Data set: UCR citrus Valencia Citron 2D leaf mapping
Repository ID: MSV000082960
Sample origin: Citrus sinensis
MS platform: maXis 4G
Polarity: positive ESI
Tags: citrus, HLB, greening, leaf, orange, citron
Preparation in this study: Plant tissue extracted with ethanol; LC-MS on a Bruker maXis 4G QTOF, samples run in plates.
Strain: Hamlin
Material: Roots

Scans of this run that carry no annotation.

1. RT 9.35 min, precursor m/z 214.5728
over 33%: m/z 212.069 / 203.066
8 to 33%: m/z 194.060 / 184.040 / 201.074
up to 8%: m/z 197.063 / 155.085 / 156.018 / 169.070 / 195.997 / 213.059 / 183.051 / 206.075 / 84.956 / 190.033 / 182.039 / 212.166

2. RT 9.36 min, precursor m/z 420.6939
over 33%: m/z 341.120 / 350.128 / 332.119
8 to 33%: m/z 342.129 / 353.270 / 419.164 / 350.089 / 326.097 / 359.135 / 387.197 / 332.231 / 337.722 / 345.170 / 387.114
up to 8%: m/z 237.042 / 341.383 / 366.135 / 301.099 / 353.097 / 318.955 / 329.997 / 381.209

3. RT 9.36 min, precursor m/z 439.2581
over 33%: m/z 341.123 / 350.126 / 332.117 / 437.229
8 to 33%: m/z 313.141 / 381.210 / 272.109 / 375.155 / 337.174 / 342.129 / 419.126 / 239.072 / 253.047 / 337.140 / 365.175 / 321.101 / 341.356 / 341.834 / 287.131 / 334.301 / 351.132 / 368.135

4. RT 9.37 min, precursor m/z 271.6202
over 33%: m/z 203.064 / 212.070 / 215.075
8 to 33%: m/z 221.076 / 226.079 / 194.067 / 224.079 / 213.071
up to 8%: m/z 182.040 / 213.932 / 188.012 / 265.082 / 214.780 / 195.073 / 235.090 / 221.049 / 183.070 / 227.080 / 152.059 / 147.036 / 165.070 / 207.069

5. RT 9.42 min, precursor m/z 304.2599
over 33%: m/z 304.260
8 to 33%: m/z 281.082 / 301.140 / 268.786 / 262.056 / 257.112
up to 8%: m/z 293.902 / 241.110 / 141.983 / 184.074 / 216.918 / 263.199 / 215.178 / 248.884 / 294.879 / 301.023 / 123.117 / 245.890 / 302.247 / 229.084 / 231.110 / 281.927

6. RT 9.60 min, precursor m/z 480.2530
over 33%: m/z 252.174 / 424.190 / 480.252 / 196.111
8 to 33%: m/z 253.177 / 425.195 / 318.222 / 181.090
up to 8%: m/z 182.092 / 184.112 / 250.158 / 197.118 / 262.160 / 180.083 / 198.126 / 319.227 / 302.081 / 222.132 / 412.190 / 215.071 / 355.106 / 183.104

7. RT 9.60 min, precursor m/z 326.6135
over 33%: m/z 271.092 / 285.106 / 241.047 / 318.053 / 273.119 / 286.111 / 298.115 / 255.067 / 129.071 / 265.087 / 217.050 / 203.038
8 to 33%: m/z 215.033 / 286.963 / 198.067 / 211.020 / 223.078 / 227.888 / 322.091 / 271.183 / 99.043 / 266.068

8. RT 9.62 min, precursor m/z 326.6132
over 33%: m/z 271.104 / 239.077 / 271.084 / 315.105 / 215.059 / 194.218 / 227.068 / 283.156 / 242.090 / 259.098 / 266.164 / 277.050 / 133.064 / 170.992 / 255.060 / 202.068 / 248.022 / 297.118 / 318.095 / 236.003 / 260.006 / 287.110

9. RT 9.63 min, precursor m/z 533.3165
over 33%: m/z 250.158
8 to 33%: m/z 251.162 / 234.128 / 235.135
up to 8%: m/z 220.112 / 533.317 / 445.261 / 236.140 / 194.098

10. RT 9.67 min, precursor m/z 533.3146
over 33%: m/z 250.159
8 to 33%: m/z 251.162 / 235.134 / 234.127 / 220.111
up to 8%: m/z 445.262 / 195.106 / 533.319

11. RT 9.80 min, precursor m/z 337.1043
over 33%: m/z 337.103
8 to 33%: m/z 297.900 / 299.906 / 300.901 / 270.862 / 159.115 / 294.165 / 315.980 / 279.312 / 119.087 / 314.693 / 153.022 / 233.919 / 306.008 / 326.099 / 149.008 / 277.893 / 316.358 / 275.081 / 257.250 / 310.069 / 311.841

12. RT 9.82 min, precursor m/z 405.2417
over 33%: m/z 255.101 / 403.189 / 189.054 / 163.145 / 405.246 / 203.067 / 131.048 / 269.116
8 to 33%: m/z 107.084 / 281.112 / 257.121 / 187.035 / 242.089 / 155.174 / 141.072 / 149.120 / 178.068 / 335.120 / 376.114 / 271.134 / 360.853 / 105.067

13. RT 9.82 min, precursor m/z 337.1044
over 33%: m/z 337.109
8 to 33%: m/z 230.086 / 307.244 / 194.908 / 315.106 / 285.112 / 281.094 / 286.904 / 252.871 / 323.172 / 214.872 / 326.886 / 180.078 / 201.035
up to 8%: m/z 312.967 / 216.077 / 289.878 / 247.992 / 248.942 / 136.922 / 297.048

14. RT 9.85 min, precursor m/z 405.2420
over 33%: m/z 403.188 / 255.099 / 405.242 / 189.055
8 to 33%: m/z 163.147 / 269.116 / 203.071 / 256.104 / 281.119 / 229.087 / 95.085 / 283.133 / 121.100 / 243.098 / 81.068 / 325.182 / 295.131 / 311.165 / 267.098 / 297.148
up to 8%: m/z 270.124 / 107.087

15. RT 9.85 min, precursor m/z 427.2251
over 33%: m/z 427.225
8 to 33%: m/z 381.203
up to 8%: m/z 203.180 / 362.656 / 203.059 / 338.896 / 331.216 / 425.292 / 299.903 / 380.870 / 285.901 / 305.117 / 307.152 / 411.976 / 162.070 / 392.849 / 133.103 / 271.086 / 329.856 / 235.888 / 165.089 / 331.035

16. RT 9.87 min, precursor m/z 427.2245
over 33%: m/z 427.223
8 to 33%: m/z 381.207 / 325.137 / 350.004 / 340.124 / 398.819 / 405.335 / 227.103 / 390.864 / 327.879 / 368.855 / 372.877 / 190.071 / 371.664 / 391.217 / 288.081 / 397.010 / 273.975 / 89.060 / 181.009 / 269.068 / 347.075

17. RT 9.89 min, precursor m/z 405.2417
over 33%: m/z 403.191 / 189.055
8 to 33%: m/z 405.241 / 255.098 / 269.118 / 163.150 / 283.128 / 229.086 / 281.115 / 131.047
up to 8%: m/z 243.110 / 242.752 / 257.116 / 271.134 / 203.074 / 369.650 / 81.069 / 121.099 / 203.187 / 95.090 / 97.091 / 372.069

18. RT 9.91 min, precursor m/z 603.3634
over 33%: m/z 603.367
8 to 33%: m/z 86.097 / 338.101 / 250.159
up to 8%: m/z 368.186 / 481.268 / 363.199 / 476.288 / 474.793 / 556.353 / 592.857 / 601.264 / 483.278 / 121.082 / 289.086 / 385.301 / 501.193 / 587.874 / 460.774 / 511.238 / 589.276 / 378.096

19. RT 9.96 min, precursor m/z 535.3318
over 33%: m/z 252.174
8 to 33%: m/z 253.178 / 196.111
up to 8%: m/z 535.336 / 181.087 / 447.281 / 168.081 / 183.105 / 184.109 / 197.118

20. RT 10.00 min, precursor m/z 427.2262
over 33%: m/z 427.223
8 to 33%: m/z 82.027 / 313.137 / 379.064 / 305.029 / 360.075 / 424.882 / 350.860 / 409.810 / 413.236 / 350.121 / 388.214 / 376.683 / 402.202 / 147.045 / 400.245 / 161.130 / 403.066 / 310.858 / 385.181 / 420.996 / 243.050

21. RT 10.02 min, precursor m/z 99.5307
over 33%: m/z 88.003 / 78.996 / 87.003 / 88.021 / 97.011

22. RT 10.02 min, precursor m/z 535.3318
over 33%: m/z 252.174
8 to 33%: m/z 253.177 / 250.158 / 196.112 / 181.088 / 533.324 / 535.335
up to 8%: m/z 237.153 / 532.304 / 251.163 / 313.139 / 184.114 / 284.163 / 407.210 / 234.126 / 197.114 / 222.127 / 235.135 / 353.357 / 373.163 / 183.100 / 229.082

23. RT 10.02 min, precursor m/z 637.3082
over 33%: m/z 254.118 / 637.303 / 581.244 / 203.070 / 381.210
8 to 33%: m/z 396.253 / 381.170 / 634.248 / 325.144 / 507.367 / 105.034 / 255.124 / 582.250 / 622.805 / 619.663 / 313.143 / 241.212 / 382.210 / 603.573 / 254.269 / 199.121 / 284.168

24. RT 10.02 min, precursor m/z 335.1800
over 33%: m/z 335.175
8 to 33%: m/z 221.033 / 185.022 / 319.296 / 203.024 / 261.057 / 241.219 / 141.022 / 316.889 / 183.176 / 159.036 / 175.031 / 290.904 / 308.913 / 243.053 / 310.888 / 320.385 / 277.109 / 105.033 / 208.952 / 234.871
up to 8%: m/z 168.004

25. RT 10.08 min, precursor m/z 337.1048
over 33%: m/z 337.106 / 331.215 / 335.182
8 to 33%: m/z 313.210 / 203.024 / 335.221 / 185.132 / 232.054 / 241.213 / 83.091 / 250.918 / 187.094 / 279.205 / 295.191 / 236.237 / 303.245 / 314.744 / 306.157 / 255.064
up to 8%: m/z 299.104 / 261.074 / 325.100

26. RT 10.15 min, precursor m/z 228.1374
over 33%: m/z 228.135
8 to 33%: m/z 219.132 / 213.059 / 175.037 / 187.072 / 169.064 / 128.981 / 155.087 / 214.055 / 154.098 / 160.044 / 110.974 / 155.049
up to 8%: m/z 193.004 / 201.059 / 211.090 / 156.091 / 175.000 / 189.951 / 226.155 / 96.088 / 186.073

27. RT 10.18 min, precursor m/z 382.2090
over 33%: m/z 382.209 / 313.140 / 325.140 / 317.252
8 to 33%: m/z 339.165 / 135.115 / 283.093 / 298.107 / 257.080 / 271.239 / 315.136 / 284.098 / 333.858 / 212.919 / 215.052 / 241.083 / 373.833 / 149.130 / 190.950 / 297.150 / 86.915 / 183.142

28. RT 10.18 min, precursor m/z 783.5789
over 33%: m/z 403.284 / 404.285
8 to 33%: m/z 781.463 / 487.307 / 615.274 / 637.956 / 781.534 / 606.385 / 647.221 / 245.016 / 693.644 / 620.690 / 781.406 / 258.099 / 599.292 / 339.314 / 735.513 / 201.167 / 282.055 / 293.094 / 294.141 / 601.507

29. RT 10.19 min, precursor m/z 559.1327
over 33%: m/z 559.132
up to 8%: m/z 373.096 / 372.106 / 223.064 / 224.068 / 374.099 / 227.035 / 225.045 / 355.067 / 377.090 / 357.073 / 282.042 / 181.137 / 283.056 / 344.196 / 480.654 / 226.062 / 312.881 / 287.007 / 545.231 / 371.093 / 546.249

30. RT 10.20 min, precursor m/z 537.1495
over 33%: m/z 371.100 / 223.065 / 355.074 / 252.176 / 299.061 / 225.041 / 285.008 / 356.074
8 to 33%: m/z 253.178 / 286.008 / 224.065 / 372.102 / 357.067 / 535.340 / 297.082 / 207.032 / 373.096 / 226.042 / 287.005 / 281.052 / 91.057 / 517.314

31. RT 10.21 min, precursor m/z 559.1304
over 33%: m/z 559.131
up to 8%: m/z 373.100 / 371.109 / 223.065 / 374.093 / 372.103 / 299.080 / 224.065 / 225.064 / 225.038 / 288.052 / 357.067 / 375.095 / 299.056 / 227.038 / 301.065 / 302.065 / 358.071 / 545.894

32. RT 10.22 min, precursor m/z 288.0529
over 33%: m/z 288.053
8 to 33%: m/z 281.026 / 225.041 / 188.974 / 223.045 / 241.021 / 159.036 / 167.053
up to 8%: m/z 281.213 / 209.010 / 207.925 / 222.162 / 253.018 / 282.039 / 226.122 / 186.035 / 236.933 / 210.919 / 281.890 / 286.307 / 248.906 / 165.028

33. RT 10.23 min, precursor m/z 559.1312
over 33%: m/z 559.131
up to 8%: m/z 373.102 / 371.094 / 372.104 / 357.067 / 225.060 / 224.065 / 301.060 / 223.061 / 225.037 / 227.040 / 287.011 / 299.059 / 355.069 / 300.063 / 297.077 / 374.097 / 288.049 / 449.091 / 516.195 / 556.238 / 357.033

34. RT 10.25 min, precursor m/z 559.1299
over 33%: m/z 559.130
8 to 33%: m/z 378.293
up to 8%: m/z 225.048 / 358.069 / 373.093 / 287.004 / 467.174 / 557.314 / 373.033 / 395.323 / 357.078 / 297.269 / 556.708 / 140.893 / 311.225 / 557.413 / 223.035 / 510.868 / 111.117 / 443.179 / 497.769 / 499.450

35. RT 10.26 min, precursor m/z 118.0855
over 33%: m/z 118.086
up to 8%: m/z 76.933

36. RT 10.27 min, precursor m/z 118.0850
over 33%: m/z 118.086
up to 8%: m/z 102.946 / 94.942

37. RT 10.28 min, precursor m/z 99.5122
over 33%: m/z 88.020 / 96.012 / 88.002 / 92.950 / 97.004

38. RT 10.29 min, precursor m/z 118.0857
over 33%: m/z 118.085
up to 8%: m/z 115.959

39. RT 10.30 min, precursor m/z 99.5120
over 33%: m/z 97.010 / 96.010 / 87.004
8 to 33%: m/z 74.937 / 89.954

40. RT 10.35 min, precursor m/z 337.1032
over 33%: m/z 337.106
8 to 33%: m/z 119.086 / 270.918 / 281.917 / 330.914 / 252.877 / 318.377 / 195.113 / 199.026 / 331.136 / 287.872 / 278.853 / 308.897 / 331.874 / 193.002 / 333.870
up to 8%: m/z 311.869 / 277.143 / 276.902 / 118.888 / 137.130

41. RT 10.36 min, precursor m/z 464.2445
over 33%: m/z 464.243 / 314.098
8 to 33%: m/z 368.159 / 397.375 / 314.047 / 150.000 / 259.088 / 395.973 / 236.123 / 392.106 / 97.100 / 372.889 / 433.389 / 302.101 / 166.085 / 295.817 / 313.088
up to 8%: m/z 138.940 / 243.023 / 429.169 / 271.081 / 279.170

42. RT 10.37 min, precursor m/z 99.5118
over 33%: m/z 97.009 / 88.004 / 88.021
8 to 33%: m/z 98.000 / 89.001 / 96.005 / 78.993 / 97.134 / 79.015

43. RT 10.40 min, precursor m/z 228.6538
over 33%: m/z 187.038 / 213.056 / 175.036 / 185.059 / 149.017 / 186.952 / 163.944 / 142.991 / 215.128
8 to 33%: m/z 211.084 / 200.972 / 217.146 / 201.056 / 169.066 / 133.038 / 186.062 / 186.988 / 208.152 / 169.918 / 119.974 / 128.047 / 176.026

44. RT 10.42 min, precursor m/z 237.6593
over 33%: m/z 226.150 / 217.144 / 149.012
8 to 33%: m/z 130.998 / 167.022 / 208.154 / 217.248 / 92.001 / 198.876 / 95.085 / 224.958 / 178.093 / 83.082
up to 8%: m/z 165.903 / 174.898 / 179.176 / 195.175 / 212.943 / 134.996 / 172.975 / 109.101 / 217.844

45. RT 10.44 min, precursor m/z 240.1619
over 33%: m/z 226.149 / 149.011 / 167.022 / 131.000
8 to 33%: m/z 217.150 / 109.099 / 85.099
up to 8%: m/z 111.117 / 137.015 / 208.142 / 74.976 / 137.134 / 229.141 / 171.014 / 98.975 / 156.887 / 225.898 / 228.934 / 83.074 / 233.938 / 81.069 / 228.876

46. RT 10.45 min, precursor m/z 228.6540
over 33%: m/z 175.038 / 214.062
8 to 33%: m/z 159.041 / 131.048 / 213.045 / 184.090 / 162.998 / 187.046 / 119.978 / 103.055 / 226.139 / 141.069 / 191.173 / 181.972 / 144.070 / 172.050 / 177.044 / 196.070 / 135.972 / 163.966 / 167.024 / 186.072

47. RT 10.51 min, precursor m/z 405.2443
over 33%: m/z 405.240 / 243.101
up to 8%: m/z 227.069 / 197.056 / 229.053 / 187.071 / 281.125 / 403.183 / 243.062 / 285.903 / 351.085 / 199.074 / 203.147 / 225.093 / 229.106 / 330.861 / 375.220 / 255.114 / 311.163 / 213.091 / 244.101 / 324.937

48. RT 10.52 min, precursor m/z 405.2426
over 33%: m/z 405.242
8 to 33%: m/z 243.101
up to 8%: m/z 281.120 / 167.083 / 227.070 / 245.111 / 203.072 / 243.067 / 283.130 / 386.374 / 383.182 / 244.122 / 376.774 / 97.945 / 210.139 / 174.000 / 244.105 / 373.233 / 403.146 / 145.100 / 213.055 / 299.847

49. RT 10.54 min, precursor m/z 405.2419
over 33%: m/z 405.241
8 to 33%: m/z 243.101
up to 8%: m/z 211.075 / 244.103 / 199.072 / 227.070 / 167.083 / 386.668 / 267.092 / 395.124 / 213.089 / 290.896 / 245.075 / 373.719 / 140.881 / 187.076 / 173.091 / 187.147 / 280.840 / 329.160 / 176.046 / 359.200

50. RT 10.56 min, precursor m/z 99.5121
over 33%: m/z 97.009 / 88.026
8 to 33%: m/z 97.026 / 88.004 / 92.947 / 97.981 / 98.002

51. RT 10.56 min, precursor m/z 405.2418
over 33%: m/z 405.239
8 to 33%: m/z 243.102 / 403.236
up to 8%: m/z 346.247 / 135.095 / 382.370 / 355.875 / 174.954 / 229.091 / 244.106 / 381.939 / 217.089 / 248.113 / 318.840 / 403.195 / 202.171 / 277.133 / 350.855 / 376.966 / 213.048 / 363.238 / 374.215

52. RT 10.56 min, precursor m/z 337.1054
over 33%: m/z 337.105
8 to 33%: m/z 234.163 / 229.893 / 324.030 / 238.146 / 231.973 / 164.876 / 211.102 / 228.096 / 313.912
up to 8%: m/z 252.024 / 233.163 / 99.988 / 225.886 / 255.069 / 313.020 / 335.131 / 286.803 / 271.850 / 334.865 / 184.896 / 333.040

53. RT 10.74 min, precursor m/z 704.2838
over 33%: m/z 403.189
8 to 33%: m/z 704.286 / 324.080 / 404.192 / 702.418
up to 8%: m/z 368.677 / 509.873 / 348.926 / 489.764 / 184.072 / 99.992 / 463.018 / 664.484 / 687.738 / 403.136 / 345.248 / 402.812 / 538.734 / 136.123 / 346.160 / 575.532 / 507.938

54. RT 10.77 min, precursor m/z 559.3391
over 33%: m/z 381.208
8 to 33%: m/z 382.210 / 559.339 / 325.141 / 353.211
up to 8%: m/z 339.148 / 161.133 / 245.118 / 203.075 / 250.158 / 299.168 / 313.862 / 314.150 / 283.104 / 311.169 / 322.136 / 326.149 / 216.040 / 241.082 / 257.138 / 330.161 / 165.922

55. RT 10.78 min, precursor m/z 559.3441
over 33%: m/z 381.206 / 382.206
8 to 33%: m/z 559.342 / 326.140 / 325.143
up to 8%: m/z 381.901 / 403.183 / 339.160 / 541.321 / 417.031 / 488.351 / 557.321 / 218.900 / 395.483 / 259.270 / 308.135 / 527.052 / 175.104 / 201.056 / 228.108 / 534.193 / 271.936

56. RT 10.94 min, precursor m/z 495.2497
over 33%: m/z 495.251 / 335.128
up to 8%: m/z 336.133 / 350.869 / 243.091 / 250.164 / 404.702 / 447.923 / 147.114 / 386.652 / 429.228 / 432.993 / 449.825 / 83.088 / 231.058 / 268.930 / 269.068 / 329.670 / 452.942 / 119.088 / 338.102 / 184.131

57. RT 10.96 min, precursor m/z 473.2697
over 33%: m/z 313.143 / 473.270
8 to 33%: m/z 314.149 / 417.204 / 259.098
up to 8%: m/z 313.104 / 257.074 / 271.105 / 215.039 / 243.100 / 161.132 / 203.034 / 229.086 / 123.930 / 260.096 / 298.116 / 312.970 / 418.200 / 471.255 / 215.066 / 387.098 / 205.078

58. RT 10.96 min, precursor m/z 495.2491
over 33%: m/z 495.254
8 to 33%: m/z 335.076 / 184.891 / 251.053
up to 8%: m/z 213.053 / 335.125 / 306.099 / 273.824 / 336.127 / 257.221 / 493.404 / 402.837 / 184.077 / 335.339 / 384.837 / 387.245 / 314.190 / 362.955 / 479.275 / 493.204 / 247.879 / 428.830

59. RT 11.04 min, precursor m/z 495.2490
over 33%: m/z 495.243 / 335.129
8 to 33%: m/z 336.130 / 79.089 / 190.917 / 489.139
up to 8%: m/z 349.186 / 429.725 / 426.204 / 322.221 / 380.313 / 429.160 / 187.101 / 364.211 / 473.093 / 208.079 / 220.975 / 398.845 / 447.775 / 265.088 / 302.173 / 412.182

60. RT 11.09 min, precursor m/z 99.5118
over 33%: m/z 97.010
8 to 33%: m/z 88.022 / 88.004 / 79.000 / 88.999

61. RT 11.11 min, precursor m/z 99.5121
over 33%: m/z 97.009
8 to 33%: m/z 98.007 / 88.022 / 78.997
up to 8%: m/z 92.942

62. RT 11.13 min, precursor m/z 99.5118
over 33%: m/z 97.008 / 88.005
8 to 33%: m/z 89.001 / 79.018

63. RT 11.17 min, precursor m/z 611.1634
over 33%: m/z 371.103 / 355.072 / 372.107 / 285.008 / 359.028 / 356.074 / 223.062 / 373.100
8 to 33%: m/z 299.059 / 445.122 / 360.032 / 225.038 / 357.066 / 167.051 / 286.003 / 228.044 / 303.016 / 565.208 / 268.977 / 297.089 / 361.025 / 429.104
